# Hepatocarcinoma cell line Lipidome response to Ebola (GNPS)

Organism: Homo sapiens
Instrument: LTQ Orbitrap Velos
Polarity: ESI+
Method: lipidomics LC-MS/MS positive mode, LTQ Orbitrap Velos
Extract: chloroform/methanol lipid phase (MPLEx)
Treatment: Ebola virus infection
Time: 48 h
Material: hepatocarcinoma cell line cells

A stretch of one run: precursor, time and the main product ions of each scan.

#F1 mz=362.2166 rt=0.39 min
  345.224[100]
  99.111[21]
  113.080[21]
  97.119[19]
  157.163[16]
  327.284[10]
  115.090[9]
  302.279[8]
  111.116[8]
  215.210[7]
  123.092[7]
  343.683[6]
  232.168[6]
  153.137[4]
  181.170[4]
  311.306[4]

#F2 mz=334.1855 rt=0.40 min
  317.213[100]
  316.250[78]
  101.055[44]
  171.159[42]
  113.086[42]
  109.095[30]
  115.133[30]
  99.082[27]
  149.145[24]
  169.112[23]
  299.179[18]
  111.074[16]
  166.980[15]
  141.124[14]
  187.104[12]
  157.166[12]
  164.100[10]
  123.052[10]

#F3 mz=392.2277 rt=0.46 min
  375.163[100]
  374.255[60]
  357.207[37]
  113.047[35]
  99.030[29]
  157.139[23]
  97.089[20]
  329.231[15]
  149.034[14]
  115.116[14]
  373.377[13]
  123.126[12]
  280.226[12]
  111.098[10]
  101.108[10]
  171.139[10]
  95.131[8]
  125.169[8]

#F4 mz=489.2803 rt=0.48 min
  471.279[100]
  472.276[76]
  480.893[54]
  369.257[29]
  401.304[19]
  359.327[17]
  431.155[16]
  429.262[14]
  454.388[12]
  444.350[12]
  453.346[12]
  443.451[12]
  415.181[10]
  445.368[10]
  411.400[10]
  391.262[10]
  326.897[9]
  285.274[9]

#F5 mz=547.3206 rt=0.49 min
  529.306[100]
  417.342[75]
  530.265[40]
  427.245[25]
  501.298[24]
  311.297[22]
  512.287[22]
  459.194[20]
  489.369[20]
  487.171[19]
  449.289[18]
  503.383[18]
  547.329[17]
  511.431[15]
  471.460[14]
  538.840[12]
  448.679[12]
  343.259[11]

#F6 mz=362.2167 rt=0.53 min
  345.218[100]
  344.154[20]
  157.118[15]
  123.125[12]
  115.129[11]
  113.147[10]
  111.143[9]
  181.167[9]
  109.124[7]
  215.191[7]
  295.272[7]
  79.083[6]
  327.277[6]
  232.285[6]
  302.330[5]

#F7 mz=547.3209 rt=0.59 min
  529.252[100]
  530.330[57]
  417.332[34]
  512.322[28]
  487.152[23]
  449.169[22]
  427.261[20]
  311.312[18]
  473.293[14]
  488.862[12]
  459.371[12]
  359.229[11]
  269.296[11]
  313.251[10]
  341.006[10]
  123.050[10]
  357.190[9]
  503.504[9]

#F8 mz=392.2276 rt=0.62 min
  375.206[100]
  374.211[94]
  357.303[38]
  157.167[25]
  99.056[23]
  113.037[20]
  262.263[16]
  141.021[16]
  148.964[15]
  115.104[14]
  111.069[13]
  101.076[11]
  356.661[11]
  329.243[10]
  127.061[10]
  109.062[9]
  341.338[9]
  181.159[9]

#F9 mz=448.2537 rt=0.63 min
  431.247[100]
  430.376[38]
  318.153[36]
  169.169[34]
  413.247[32]
  97.039[23]
  99.104[21]
  115.053[17]
  113.097[16]
  123.029[16]
  371.237[14]
  109.021[11]
  157.008[11]
  101.050[10]
  187.062[10]
  204.120[10]
  171.116[9]
  111.037[9]

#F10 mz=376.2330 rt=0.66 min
  359.181[100]
  157.080[45]
  99.041[41]
  341.239[31]
  358.044[21]
  169.107[13]
  113.021[9]
  171.094[8]
  299.184[8]
  313.243[7]
  141.118[7]
  115.138[7]
  325.193[6]
  111.095[6]
  125.095[6]
  109.149[6]
  246.176[5]
  101.065[5]

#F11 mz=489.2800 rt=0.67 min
  471.204[100]
  472.271[70]
  480.842[48]
  369.116[22]
  454.221[21]
  359.222[18]
  443.387[15]
  391.169[13]
  453.376[11]
  255.135[11]
  431.266[11]
  429.185[9]
  413.256[8]
  297.178[7]
  327.096[7]
  395.374[7]
  445.344[7]
  269.088[7]

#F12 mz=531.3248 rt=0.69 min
  513.235[100]
  514.277[77]
  401.140[50]
  496.370[31]
  443.315[30]
  473.295[30]
  411.230[27]
  471.396[27]
  433.104[26]
  253.239[21]
  454.347[17]
  341.309[16]
  195.099[16]
  495.291[15]
  485.406[15]
  284.877[14]
  211.028[13]
  255.074[13]

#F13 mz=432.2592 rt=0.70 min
  415.313[100]
  416.259[90]
  398.362[15]
  387.248[13]
  373.335[11]
  335.092[11]
  319.236[10]
  382.446[9]
  375.363[9]
  397.237[9]
  303.320[8]
  321.071[8]
  345.328[8]
  123.107[7]
  113.065[7]
  389.311[7]
  331.279[7]
  96.995[7]

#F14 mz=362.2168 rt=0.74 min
  345.265[100]
  99.036[28]
  157.082[18]
  344.242[18]
  97.118[17]
  113.006[17]
  123.151[13]
  327.242[12]
  101.075[11]
  111.089[10]
  115.153[10]
  121.090[7]
  232.118[7]
  299.096[6]
  95.090[6]
  285.198[5]
  317.231[5]
  139.064[5]

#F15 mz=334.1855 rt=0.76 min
  317.211[100]
  316.263[45]
  171.118[29]
  115.139[24]
  99.056[23]
  169.181[23]
  113.120[20]
  166.926[19]
  109.090[19]
  149.107[15]
  157.174[15]
  299.280[13]
  204.190[12]
  288.268[10]
  131.121[9]
  139.077[8]
  155.134[7]
  143.127[6]

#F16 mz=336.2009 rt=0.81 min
  318.342[100]
  319.299[36]
  300.280[22]
  276.201[16]
  164.157[13]
  123.129[13]
  111.097[12]
  290.275[10]
  115.137[10]
  278.215[9]
  308.263[9]
  222.160[8]
  99.065[8]
  204.212[8]
  138.106[7]
  157.086[7]
  206.222[7]
  121.136[7]

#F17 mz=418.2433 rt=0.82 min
  401.258[100]
  402.217[65]
  359.212[17]
  361.219[17]
  383.259[13]
  373.314[12]
  299.321[8]
  293.274[8]
  289.226[8]
  331.222[8]
  99.043[8]
  321.208[7]
  271.205[7]
  342.202[7]
  384.298[6]
  235.165[6]
  305.113[6]
  273.212[6]

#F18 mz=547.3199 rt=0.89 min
  529.406[100]
  530.334[66]
  417.320[56]
  512.286[34]
  449.224[28]
  311.343[24]
  528.621[24]
  459.397[22]
  487.256[19]
  489.422[16]
  373.167[16]
  237.231[15]
  473.400[14]
  361.326[13]
  447.242[13]
  502.559[13]
  427.307[13]
  255.246[13]

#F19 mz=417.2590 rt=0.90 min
  401.086[100]
  383.236[24]
  156.985[12]
  99.071[10]
  341.150[10]
  123.084[7]
  111.104[7]
  373.078[6]
  97.054[6]
  343.251[4]
  355.180[4]
  141.058[4]

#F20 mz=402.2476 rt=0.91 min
  385.216[100]
  386.253[85]
  343.221[26]
  283.209[21]
  329.254[17]
  367.297[16]
  345.215[15]
  305.109[14]
  359.306[10]
  255.090[9]
  356.665[8]
  339.305[8]
  197.017[7]
  361.153[7]
  368.229[7]
  273.142[7]
  315.044[6]
  269.153[6]

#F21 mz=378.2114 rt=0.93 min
  361.227[100]
  99.121[94]
  360.216[89]
  115.040[72]
  101.115[58]
  111.001[53]
  141.159[53]
  112.913[47]
  248.122[45]
  157.108[44]
  123.126[33]
  155.183[30]
  142.179[27]
  343.258[25]
  231.139[23]
  95.056[20]
  85.115[18]
  333.225[17]

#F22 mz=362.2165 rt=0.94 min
  345.196[100]
  99.098[26]
  344.345[21]
  113.128[21]
  97.091[19]
  157.043[19]
  327.298[15]
  101.120[12]
  232.169[11]
  123.163[10]
  343.727[8]
  181.178[6]
  215.224[6]
  295.251[5]
  137.164[5]
  299.173[4]
  311.295[4]

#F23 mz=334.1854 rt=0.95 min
  317.161[100]
  316.278[38]
  171.079[31]
  169.144[29]
  97.031[25]
  112.976[25]
  299.075[24]
  115.055[22]
  167.162[21]
  101.101[21]
  99.086[21]
  149.034[19]
  157.135[17]
  111.071[16]
  109.059[16]
  274.158[14]
  215.180[10]
  271.096[10]

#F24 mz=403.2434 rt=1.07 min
  385.299[100]
  386.220[94]
  384.429[19]
  357.215[17]
  367.186[17]
  343.204[16]
  329.119[15]
  255.228[15]
  368.299[15]
  271.233[15]
  345.269[10]
  165.070[10]
  358.323[9]
  273.100[9]
  259.162[9]
  197.119[8]
  325.295[8]
  275.192[7]

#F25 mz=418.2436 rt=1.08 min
  401.228[100]
  402.179[70]
  373.246[26]
  383.192[25]
  384.330[18]
  359.254[15]
  375.261[14]
  299.179[12]
  357.285[11]
  321.118[10]
  391.355[10]
  289.169[9]
  123.127[8]
  235.072[8]
  361.235[7]
  249.085[7]
  111.047[7]
  374.230[6]

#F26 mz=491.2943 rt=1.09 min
  475.244[100]
  474.420[50]
  362.219[46]
  457.277[29]
  123.083[28]
  432.261[27]
  473.343[25]
  113.055[22]
  248.143[19]
  425.293[17]
  415.345[16]
  157.050[15]
  139.146[12]
  111.075[11]
  417.315[10]
  477.302[10]
  125.101[10]
  345.359[10]

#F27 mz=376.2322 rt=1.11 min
  359.221[100]
  157.109[56]
  341.197[48]
  99.077[33]
  358.321[26]
  113.059[12]
  97.108[12]
  169.082[11]
  111.133[7]
  123.153[7]
  141.056[7]
  313.024[7]
  299.243[7]
  115.096[5]
  171.156[5]
  101.140[5]
  301.263[5]
  215.218[5]

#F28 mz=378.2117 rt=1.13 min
  360.316[100]
  115.110[97]
  361.219[92]
  99.060[68]
  123.082[56]
  248.179[48]
  113.051[43]
  97.124[43]
  141.101[41]
  157.136[33]
  155.149[19]
  85.085[18]
  139.088[16]
  137.116[15]
  343.273[15]
  318.134[12]
  327.267[12]
  83.037[12]

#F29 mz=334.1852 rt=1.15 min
  317.162[100]
  316.226[58]
  97.079[34]
  171.145[29]
  157.146[24]
  99.134[22]
  299.180[22]
  101.118[22]
  113.077[21]
  149.128[17]
  115.134[15]
  167.135[12]
  109.119[12]
  204.098[11]
  215.228[10]
  274.176[9]
  125.046[9]
  289.245[8]

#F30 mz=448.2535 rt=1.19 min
  431.260[100]
  318.236[31]
  169.138[28]
  430.235[25]
  413.328[22]
  115.129[19]
  99.108[19]
  123.132[17]
  113.124[14]
  204.159[14]
  157.113[14]
  125.125[11]
  397.222[10]
  301.215[10]
  141.173[9]
  109.098[9]
  385.302[9]
  371.232[8]

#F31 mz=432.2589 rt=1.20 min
  416.255[100]
  415.328[88]
  398.344[17]
  373.172[15]
  303.368[11]
  345.286[11]
  387.357[11]
  375.306[10]
  424.870[7]
  181.138[7]
  371.365[6]
  397.203[6]
  313.210[6]
  321.019[6]
  356.220[6]
  389.424[6]
  113.090[5]
  301.176[5]

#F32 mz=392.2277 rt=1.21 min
  375.230[100]
  374.272[69]
  357.173[42]
  112.997[28]
  99.040[27]
  157.137[24]
  115.136[20]
  97.098[16]
  123.090[16]
  111.041[15]
  341.141[13]
  125.129[13]
  141.118[12]
  373.446[12]
  332.280[12]
  127.114[12]
  329.337[11]
  148.982[11]

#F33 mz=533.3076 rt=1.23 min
  515.395[100]
  516.318[52]
  524.880[50]
  403.157[46]
  473.188[33]
  514.621[23]
  475.230[21]
  435.158[19]
  498.466[19]
  497.768[18]
  521.843[18]
  445.234[18]
  347.231[13]
  489.309[13]
  255.093[13]
  413.270[12]
  341.223[12]
  311.292[12]

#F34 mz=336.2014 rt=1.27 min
  318.188[100]
  319.189[44]
  123.154[13]
  222.142[11]
  101.074[11]
  164.205[10]
  278.158[8]
  300.187[7]
  290.221[7]
  301.136[7]
  156.898[6]
  171.073[6]
  95.119[5]
  127.102[5]
  292.365[5]
  269.242[5]
  111.134[4]
  248.224[4]

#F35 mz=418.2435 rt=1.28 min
  401.265[100]
  402.220[64]
  384.324[19]
  373.350[18]
  361.329[14]
  359.241[13]
  275.214[12]
  375.318[12]
  345.312[11]
  383.282[9]
  331.209[9]
  123.065[8]
  109.146[8]
  287.130[8]
  233.176[7]
  342.231[6]
  265.299[6]
  169.189[6]

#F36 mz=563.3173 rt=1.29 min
  545.419[100]
  546.367[28]
  505.419[27]
  465.164[26]
  433.344[25]
  544.630[24]
  503.234[22]
  443.291[18]
  528.409[17]
  517.491[13]
  335.145[12]
  463.308[12]
  527.264[11]
  486.373[11]
  301.258[11]
  157.094[10]
  449.311[10]
  390.284[10]

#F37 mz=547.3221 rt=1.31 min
  529.191[100]
  417.279[53]
  530.371[53]
  449.064[31]
  427.054[25]
  487.207[20]
  512.419[17]
  373.106[15]
  511.276[15]
  443.323[14]
  501.171[13]
  459.337[13]
  503.218[13]
  345.068[13]
  489.332[12]
  429.285[11]
  311.275[11]
  361.326[9]

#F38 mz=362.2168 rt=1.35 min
  345.200[100]
  99.033[21]
  113.079[14]
  157.117[14]
  97.068[14]
  344.281[13]
  115.021[12]
  181.202[9]
  111.108[9]
  101.028[9]
  123.080[8]
  232.193[8]
  327.149[7]
  286.891[5]
  215.211[5]

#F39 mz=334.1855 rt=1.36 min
  317.158[100]
  316.229[48]
  97.112[40]
  149.072[28]
  171.066[27]
  101.119[26]
  157.124[23]
  169.176[22]
  99.125[21]
  111.066[17]
  113.042[16]
  299.239[15]
  109.043[12]
  187.083[11]
  164.162[11]
  155.124[11]
  167.202[10]
  274.151[10]

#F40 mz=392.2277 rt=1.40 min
  375.209[100]
  374.285[90]
  357.220[33]
  113.045[33]
  157.067[32]
  97.056[25]
  99.130[22]
  329.290[15]
  262.247[14]
  109.100[13]
  115.140[13]
  332.213[12]
  127.082[12]
  125.123[11]
  315.253[11]
  111.070[10]
  280.206[10]
  171.132[10]

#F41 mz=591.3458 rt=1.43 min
  573.316[100]
  461.342[73]
  574.491[51]
  493.202[41]
  556.406[38]
  531.374[29]
  533.335[29]
  515.396[21]
  329.186[20]
  547.397[20]
  471.326[20]
  529.308[19]
  347.225[19]
  582.866[19]
  387.340[17]
  555.393[17]
  417.349[17]
  477.409[17]

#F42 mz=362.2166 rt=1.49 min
  345.186[100]
  99.120[20]
  344.243[20]
  101.052[17]
  157.052[16]
  113.085[15]
  97.009[14]
  327.066[14]
  123.133[9]
  115.100[8]
  181.092[8]
  215.246[7]
  232.170[6]
  95.057[6]
  320.107[6]
  299.219[5]
  153.064[4]
  137.062[4]

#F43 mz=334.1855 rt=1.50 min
  317.177[100]
  316.349[62]
  97.082[54]
  169.030[43]
  115.141[41]
  171.170[39]
  113.072[25]
  167.164[23]
  187.136[18]
  204.218[17]
  157.116[17]
  306.368[14]
  149.091[14]
  299.241[13]
  111.082[13]
  131.069[13]
  274.230[12]
  99.114[11]

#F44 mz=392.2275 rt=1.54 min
  375.225[100]
  374.281[56]
  357.226[39]
  113.077[27]
  97.116[26]
  99.124[22]
  157.159[22]
  123.139[19]
  373.362[16]
  149.000[13]
  111.122[11]
  95.095[11]
  280.286[10]
  127.081[9]
  109.095[9]
  171.202[9]
  347.289[9]
  334.317[9]

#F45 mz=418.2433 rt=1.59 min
  401.343[100]
  402.285[55]
  359.294[31]
  361.408[16]
  383.361[15]
  331.265[15]
  345.234[14]
  384.333[12]
  375.141[12]
  400.342[10]
  275.309[10]
  289.307[10]
  299.099[10]
  377.346[9]
  127.131[7]
  321.193[7]
  231.228[7]
  347.264[6]

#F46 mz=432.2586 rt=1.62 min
  416.283[100]
  415.285[91]
  397.401[21]
  398.290[17]
  373.202[11]
  387.361[11]
  345.282[11]
  414.366[11]
  303.314[10]
  375.082[10]
  313.181[10]
  389.377[9]
  359.188[8]
  335.076[8]
  113.100[8]
  405.358[7]
  382.295[6]
  153.020[6]

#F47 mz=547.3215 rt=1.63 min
  529.286[100]
  530.274[51]
  417.267[41]
  512.402[23]
  427.245[20]
  449.087[18]
  487.291[18]
  489.355[18]
  459.452[14]
  311.335[13]
  511.371[12]
  237.217[11]
  501.458[11]
  309.281[11]
  503.372[10]
  473.323[9]
  443.344[9]
  267.214[8]

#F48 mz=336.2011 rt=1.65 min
  318.263[100]
  319.248[27]
  131.070[15]
  278.253[11]
  248.278[11]
  123.135[10]
  285.152[9]
  115.109[8]
  301.221[8]
  235.104[7]
  290.319[7]
  201.223[7]
  210.093[7]
  95.120[6]
  101.125[6]
  300.299[5]
  138.103[5]
  273.118[5]

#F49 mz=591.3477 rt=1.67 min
  573.365[100]
  461.321[67]
  531.454[37]
  574.425[33]
  533.229[27]
  556.338[26]
  493.188[20]
  555.427[17]
  403.208[16]
  503.390[15]
  401.279[14]
  471.304[14]
  491.335[14]
  387.242[14]
  347.195[14]
  572.701[13]
  580.400[13]
  487.257[13]

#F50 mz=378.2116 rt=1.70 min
  361.243[100]
  360.076[74]
  97.055[62]
  99.019[52]
  157.056[45]
  248.186[44]
  115.121[40]
  101.044[38]
  113.064[37]
  123.119[35]
  141.078[32]
  111.045[30]
  95.097[18]
  120.994[18]
  109.106[16]
  320.214[16]
  343.180[15]
  137.102[14]

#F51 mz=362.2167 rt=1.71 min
  345.258[100]
  99.058[27]
  157.102[22]
  113.002[22]
  232.185[13]
  327.125[12]
  215.149[10]
  180.990[9]
  301.969[9]
  123.162[8]
  115.145[8]
  111.120[8]
  285.184[8]
  101.076[8]
  271.126[5]
  299.229[5]
  95.133[4]
  316.286[4]

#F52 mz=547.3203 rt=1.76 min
  529.356[100]
  417.251[100]
  530.338[78]
  512.333[48]
  449.158[48]
  487.398[37]
  489.312[33]
  459.403[28]
  311.335[28]
  503.483[24]
  427.286[23]
  538.604[21]
  528.399[20]
  122.985[19]
  511.369[17]
  401.346[17]
  359.234[17]
  471.376[16]

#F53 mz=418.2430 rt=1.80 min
  401.241[100]
  402.246[41]
  373.234[16]
  359.281[15]
  383.308[14]
  342.314[10]
  345.248[10]
  331.283[10]
  123.101[10]
  384.192[9]
  375.313[9]
  321.216[7]
  361.291[7]
  305.280[7]
  99.096[5]
  285.126[5]
  111.124[5]
  363.277[5]

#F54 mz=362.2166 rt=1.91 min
  345.203[100]
  97.103[21]
  98.988[21]
  344.043[18]
  113.102[12]
  100.983[12]
  157.194[11]
  123.126[9]
  327.298[7]
  285.179[5]
  232.244[5]
  215.216[5]
  302.279[5]
  127.085[5]
  169.100[5]
  201.236[4]
  141.158[4]

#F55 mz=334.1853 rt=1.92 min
  317.146[100]
  316.298[48]
  97.073[37]
  101.081[35]
  169.141[30]
  109.147[24]
  167.160[24]
  113.087[22]
  99.131[22]
  299.276[22]
  115.080[21]
  157.086[19]
  171.148[16]
  123.080[15]
  149.043[15]
  111.084[14]
  155.150[10]
  187.157[9]

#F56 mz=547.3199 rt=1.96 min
  529.326[100]
  417.254[55]
  530.302[48]
  489.324[38]
  512.316[35]
  311.208[32]
  449.045[28]
  459.321[18]
  427.249[18]
  487.178[16]
  123.080[15]
  245.134[14]
  511.498[14]
  528.406[14]
  285.122[13]
  443.173[13]
  470.267[13]
  357.305[12]

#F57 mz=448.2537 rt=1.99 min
  431.226[100]
  318.258[42]
  430.434[38]
  413.311[35]
  169.084[35]
  99.062[18]
  115.128[18]
  112.962[16]
  123.058[16]
  371.159[15]
  157.111[14]
  141.102[13]
  111.115[13]
  109.129[11]
  381.310[11]
  204.233[10]
  301.220[10]
  125.097[9]

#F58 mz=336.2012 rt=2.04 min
  318.189[100]
  319.170[39]
  300.345[16]
  123.115[13]
  222.253[12]
  301.273[10]
  164.145[7]
  115.128[6]
  261.140[6]
  189.109[5]
  294.304[5]
  204.169[5]
  290.305[4]
  113.069[4]

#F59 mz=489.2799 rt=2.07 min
  471.226[100]
  472.244[73]
  480.846[59]
  359.186[24]
  454.337[15]
  443.318[13]
  431.279[13]
  401.265[12]
  429.284[11]
  341.277[10]
  391.181[9]
  369.237[8]
  453.345[8]
  269.107[8]
  445.338[7]
  375.279[7]
  417.184[7]
  371.391[6]

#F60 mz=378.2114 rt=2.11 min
  99.121[100]
  360.357[88]
  361.288[84]
  115.157[61]
  248.259[58]
  113.072[45]
  157.146[45]
  101.127[29]
  141.183[27]
  343.288[26]
  123.065[24]
  318.146[12]
  315.312[12]
  327.279[10]
  295.244[10]
  333.411[9]
  231.170[9]
  151.134[9]

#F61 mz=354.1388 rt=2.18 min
  247.093[100]
  131.028[31]
  337.130[29]
  189.051[9]
  265.098[9]
  336.407[9]
  335.662[4]

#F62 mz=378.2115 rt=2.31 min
  360.173[100]
  361.209[85]
  99.123[58]
  115.032[47]
  248.119[41]
  157.044[32]
  101.058[31]
  113.065[29]
  123.068[29]
  343.244[26]
  141.155[20]
  111.095[19]
  142.132[18]
  231.163[15]
  139.087[14]
  126.974[12]
  315.297[11]
  131.155[11]

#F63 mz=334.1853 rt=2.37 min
  317.174[100]
  316.267[87]
  169.150[31]
  299.205[23]
  113.061[22]
  171.136[20]
  101.058[19]
  167.156[18]
  157.012[18]
  99.105[17]
  123.081[16]
  274.327[16]
  289.204[13]
  115.091[12]
  187.191[12]
  109.043[11]
  141.082[10]
  149.039[10]

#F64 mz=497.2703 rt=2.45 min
  479.408[100]
  441.230[46]
  367.245[28]
  480.466[26]
  437.363[26]
  451.198[22]
  184.097[15]
  478.415[15]
  253.194[15]
  423.244[15]
  309.220[14]
  409.342[14]
  461.445[13]
  339.269[13]
  325.218[12]
  267.184[11]
  439.396[11]
  251.157[10]

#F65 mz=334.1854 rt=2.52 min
  317.269[100]
  316.211[60]
  101.095[41]
  169.157[40]
  171.203[39]
  97.128[29]
  115.148[26]
  109.088[25]
  215.174[25]
  113.143[23]
  111.031[23]
  157.120[18]
  299.113[18]
  125.115[17]
  149.160[16]
  298.300[15]
  153.143[13]
  288.291[11]

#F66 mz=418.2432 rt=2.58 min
  305.136[100]
  99.044[84]
  121.102[81]
  199.143[81]
  123.080[74]
  359.155[74]
  222.243[71]
  357.202[70]
  136.051[70]
  277.221[68]
  387.204[62]
  268.870[60]
  298.323[58]
  338.883[58]
  239.079[55]
  409.922[55]
  93.074[54]

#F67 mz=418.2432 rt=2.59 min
  401.247[100]
  402.238[38]
  359.130[21]
  199.226[15]
  383.239[12]
  361.100[11]
  217.164[7]
  319.128[7]
  345.314[7]
  387.291[7]
  99.123[6]
  375.271[6]
  373.308[5]
  305.220[5]
  193.076[5]
  317.275[5]
  301.237[5]
  289.250[4]

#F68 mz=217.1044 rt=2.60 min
  199.128[100]
  173.222[47]
  175.219[32]
  159.172[24]
  189.213[23]
  157.205[19]
  155.161[16]
  171.166[13]
  111.141[13]
  135.159[13]
  176.026[8]
  101.134[6]
  143.166[6]
  147.102[5]
  197.941[5]
  97.131[5]
  158.091[5]
  107.144[5]

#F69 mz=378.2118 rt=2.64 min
  345.304[100]
  360.277[62]
  361.247[58]
  187.174[49]
  313.334[49]
  97.095[33]
  99.100[32]
  115.114[31]
  141.138[30]
  314.174[27]
  157.132[25]
  346.279[25]
  248.209[24]
  113.065[21]
  116.042[17]
  111.111[16]
  155.106[16]
  123.132[16]

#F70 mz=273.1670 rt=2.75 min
  255.149[100]
  173.141[48]
  256.196[45]
  191.135[41]
  185.175[40]
  213.164[29]
  241.271[22]
  215.178[16]
  227.255[15]
  245.218[14]
  229.213[12]
  230.136[9]
  199.217[8]
  157.115[8]
  103.130[7]
  201.128[7]
  111.074[7]
  231.234[7]

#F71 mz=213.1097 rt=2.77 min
  195.116[100]
  153.054[23]
  185.195[21]
  167.159[20]
  155.194[20]
  123.051[11]
  177.211[7]
  141.100[6]
  149.180[6]
  196.235[5]
  171.151[5]
  128.964[5]
  193.225[4]

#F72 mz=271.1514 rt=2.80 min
  171.074[100]
  253.143[44]
  197.067[41]
  137.027[18]
  225.257[17]
  189.028[16]
  235.137[14]
  183.165[13]
  213.143[12]
  211.134[10]
  155.151[8]
  239.182[8]
  123.128[7]
  243.286[7]
  139.088[6]
  187.164[6]
  227.212[6]
  229.265[5]

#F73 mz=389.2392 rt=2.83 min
  288.190[100]
  199.140[19]
  243.210[10]
  185.141[8]
  357.264[7]
  314.242[7]

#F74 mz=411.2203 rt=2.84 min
  393.214[100]
  323.191[59]
  281.133[54]
  351.241[48]
  329.163[36]
  223.122[30]
  337.265[24]
  392.246[23]
  379.268[23]
  279.205[22]
  297.267[21]
  237.153[21]
  239.131[19]
  353.174[19]
  181.152[18]
  221.079[18]
  311.222[18]
  375.213[18]
